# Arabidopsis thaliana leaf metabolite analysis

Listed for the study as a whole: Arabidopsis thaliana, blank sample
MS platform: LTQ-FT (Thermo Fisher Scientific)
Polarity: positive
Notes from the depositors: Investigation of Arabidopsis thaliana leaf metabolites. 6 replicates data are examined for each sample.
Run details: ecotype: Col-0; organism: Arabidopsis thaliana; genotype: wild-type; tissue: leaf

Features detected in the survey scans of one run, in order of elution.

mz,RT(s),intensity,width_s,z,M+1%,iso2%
1004.256,1311,5.7e4,8,-,-,-
907.273,1312,3.0e5,8,1,34,16
1101.696,1312,1.7e5,146,1,63,-
1025.177,1312,1.2e5,10,1,40,24
987.230,1312,1.1e5,7,1,37,18
516.100,1312,9.9e4,12,-,-,-
1102.393,1312,8.0e4,11,1,50,18
309.998,1321,6.6e4,34,-,-,-
235.181,1333,1.5e5,19,1,16,-
235.181,1335,1.2e5,3,1,20,-
309.998,1337,6.4e4,20,-,-,-
309.998,1339,5.9e4,5,-,-,-
235.181,1344,1.4e5,7,-,-,-
308.001,1354,6.4e4,4,-,-,-
376.038,1355,9.1e4,138,-,-,-
308.001,1359,5.9e4,5,-,-,-
1124.681,1361,2.7e5,641,-,-,-
235.181,1361,1.5e5,23,-,-,-
308.001,1371,5.4e4,5,-,-,-
309.998,1372,6.5e4,7,-,-,-
309.998,1377,5.1e4,6,-,-,-
235.181,1379,1.2e5,3,1,23,-
235.181,1384,1.5e5,18,-,-,-
369.111,1396,2.0e5,14,1,17,-
466.095,1396,1.1e5,15,-,-,-
309.998,1397,7.7e4,15,-,-,-
1119.726,1397,5.8e4,142,1,41,-
952.103,1397,5.4e4,15,-,-,-
817.172,1398,6.8e4,10,1,29,-
235.181,1400,1.4e5,19,1,17,-
309.998,1406,6.0e4,11,-,-,-
235.181,1417,1.5e5,13,1,15,-
309.998,1417,6.6e4,13,-,-,-
309.998,1427,6.4e4,5,-,-,-
741.223,1430,5.7e5,7,1,36,11
595.166,1430,7.2e4,7,-,-,-
763.205,1430,6.4e4,8,1,39,-
235.181,1433,1.6e5,16,1,15,-
309.998,1434,7.0e4,18,-,-,-
1123.678,1438,4.1e5,642,-,-,-
1125.684,1438,1.1e5,272,-,-,-
235.181,1439,1.3e5,5,1,19,-
309.998,1448,6.6e4,5,-,-,-
235.181,1449,1.5e5,22,-,-,-
235.181,1461,1.6e5,10,-,-,-
378.037,1469,5.9e4,5,-,-,-
235.181,1471,1.5e5,43,1,17,-
309.998,1471,6.6e4,16,-,-,-
700.281,1472,8.4e4,7,1,37,-
235.181,1489,1.3e5,4,-,-,-
308.001,1500,7.6e4,13,-,-,-
487.192,1502,1.4e5,8,1,19,-
409.183,1513,5.6e4,7,-,-,-
308.002,1513,5.4e4,5,-,-,-
235.181,1514,1.6e5,27,-,-,-
309.999,1524,4.7e4,6,-,-,-
378.036,1527,6.9e4,7,-,-,-
235.181,1538,1.5e5,11,1,17,-
235.181,1554,1.8e5,15,-,-,-
376.038,1555,1.0e5,222,-,-,-
235.180,1564,1.6e5,8,1,18,-
308.001,1566,6.6e4,5,-,-,-
309.998,1571,7.2e4,16,-,-,-
235.181,1575,1.6e5,22,1,17,-
378.035,1576,8.9e4,79,-,-,-
308.001,1580,5.3e4,5,-,-,-
399.122,1588,1.7e5,12,1,19,-
877.193,1588,7.4e4,8,1,40,-
496.105,1588,4.9e4,11,1,17,-
235.181,1599,1.6e5,15,1,21,-
308.002,1608,4.7e4,5,-,-,-
308.001,1615,6.9e4,21,-,-,-
967.689,1620,5.9e4,13,-,-,-
235.181,1621,1.6e5,23,1,17,-
967.488,1621,5.2e4,16,-,-,-
378.035,1621,8.9e4,33,-,-,-
235.181,1625,1.5e5,8,-,-,-
595.166,1629,2.9e5,7,1,26,-
235.181,1637,1.5e5,6,-,-,-
309.999,1638,6.6e4,5,1,15,-
376.039,1641,8.1e4,3,-,-,-
308.001,1641,5.4e4,4,-,-,-
345.116,1644,4.8e4,8,-,-,-
340.160,1645,1.1e5,9,-,-,-
235.181,1652,1.6e5,20,-,-,-
308.001,1654,7.0e4,22,-,-,-
308.002,1660,4.6e4,4,-,-,-
308.001,1663,5.6e4,5,-,-,-
235.181,1664,1.7e5,14,-,-,-
309.998,1665,7.5e4,35,-,-,-
308.001,1680,6.0e4,7,-,-,-
309.998,1683,7.3e4,17,-,-,-
235.181,1692,1.7e5,26,-,-,-
235.181,1697,1.8e5,25,-,-,-
308.002,1703,5.5e4,5,-,-,-
309.999,1714,5.5e4,5,-,-,-
235.180,1722,1.6e5,10,-,-,-
235.181,1727,1.5e5,6,-,-,-
309.998,1733,7.2e4,14,-,-,-
308.001,1735,6.3e4,5,-,-,-
235.180,1736,1.5e5,13,-,-,-
308.001,1738,5.4e4,4,-,-,-
235.181,1743,1.6e5,9,1,18,-
309.998,1747,7.0e4,16,1,14,-
308.000,1749,7.3e4,8,-,-,-
309.998,1755,6.5e4,8,-,-,-
235.180,1757,1.7e5,15,-,-,-
579.171,1761,7.5e5,8,1,31,4
433.113,1761,7.0e4,8,1,25,-
1179.317,1762,4.6e4,5,-,-,-
235.181,1764,1.9e5,16,1,17,-
540.244,1764,1.3e5,9,-,-,-
308.001,1771,7.6e4,17,-,-,-
235.181,1776,1.5e5,3,1,21,-
309.998,1780,6.2e4,16,-,-,-
309.998,1783,6.3e4,11,1,16,-
308.002,1793,6.0e4,5,-,-,-
235.181,1797,1.7e5,33,-,-,-
309.998,1801,7.0e4,11,-,-,-
309.998,1805,6.6e4,6,-,-,-
235.180,1810,1.7e5,9,1,18,-
309.999,1813,5.6e4,6,1,18,-
309.999,1819,5.4e4,5,-,-,-
235.181,1821,1.7e5,14,-,-,-
308.002,1821,5.9e4,5,-,-,-
308.002,1829,4.7e4,5,-,-,-
399.122,1830,4.8e4,10,-,-,-
924.338,1833,5.7e4,7,-,-,-
924.196,1834,5.3e4,11,-,-,-
235.180,1836,1.6e5,14,-,-,-
924.052,1839,6.7e4,12,-,-,-
923.909,1839,5.2e4,17,-,-,-
808.671,1840,4.7e4,24,-,-,-
728.203,1842,3.7e5,11,1,34,9
1438.372,1842,1.7e5,8,1,72,26
563.140,1843,9.3e4,10,1,19,-
679.150,1843,8.9e4,10,1,34,-
1443.328,1843,6.5e4,7,1,60,-
733.159,1844,8.9e4,12,1,32,-
235.181,1850,1.6e5,22,1,12,-
308.001,1854,7.4e4,27,-,-,-
378.036,1855,8.7e4,5,1,20,-
235.181,1860,1.3e5,5,-,-,-
1406.346,1860,5.9e4,8,1,57,32
563.140,1861,7.5e4,13,1,30,-
701.132,1862,6.4e4,12,1,41,-
696.177,1863,2.9e5,11,1,31,6
1374.321,1863,7.8e4,9,1,56,32
235.181,1866,1.7e5,11,-,-,-
309.999,1870,5.4e4,5,-,-,-
308.001,1876,6.9e4,5,-,-,-
235.181,1877,1.9e5,9,-,-,-
679.150,1880,5.2e4,13,-,-,-
378.035,1881,9.7e4,43,-,-,-
728.203,1882,1.9e5,12,1,37,-
235.181,1885,1.7e5,9,1,17,-
308.001,1885,6.9e4,23,-,-,-
308.002,1890,5.3e4,5,-,-,-
235.180,1890,1.6e5,11,-,-,-
235.181,1892,1.3e5,5,-,-,-
517.203,1893,5.6e4,8,-,-,-
235.181,1900,1.3e5,5,1,18,-
308.001,1905,5.4e4,5,-,-,-
235.180,1908,1.6e5,16,1,17,-
309.998,1908,7.4e4,5,-,-,-
733.158,1913,8.5e4,11,1,35,-
563.140,1913,6.7e4,11,-,-,-
679.150,1914,1.4e5,10,1,36,-
1438.372,1914,1.1e5,8,1,68,39
728.203,1915,2.9e5,12,1,43,8
235.181,1915,1.8e5,11,1,23,-
378.036,1915,1.1e5,6,-,-,-
308.001,1919,7.2e4,28,1,15,99
309.999,1922,5.1e4,6,-,-,-
235.181,1938,1.8e5,24,-,-,-
309.998,1941,5.1e4,7,-,-,-
235.181,1947,1.6e5,5,1,19,-
235.181,1949,1.9e5,12,-,-,-
235.181,1952,1.4e5,5,-,-,-
235.180,1953,1.6e5,18,-,-,-
735.085,1956,5.0e4,14,-,-,-
1059.193,1957,9.5e4,15,-,-,-
703.148,1958,1.7e5,13,1,34,-
1416.247,1958,6.0e4,8,1,48,-
700.139,1959,1.3e5,11,2,80,-
376.039,1959,9.4e4,4,-,-,-
530.100,1959,5.7e4,15,2,48,-
341.087,1959,5.6e4,12,-,-,-
870.179,1960,2.4e5,10,2,84,-
1075.165,1960,1.8e5,11,1,45,-
698.193,1960,1.5e5,11,1,30,-
1399.271,1960,8.9e4,13,1,74,27
225.076,1960,7.2e4,8,-,-,-
207.065,1960,5.6e4,13,-,-,-
1065.210,1961,8.2e4,12,1,51,-
1415.245,1961,6.8e4,11,-,-,-
1060.196,1963,5.6e4,16,-,-,-
719.113,1972,7.3e4,11,-,-,-
358.113,1973,2.6e5,12,1,17,-
698.193,1974,7.0e4,9,-,-,-
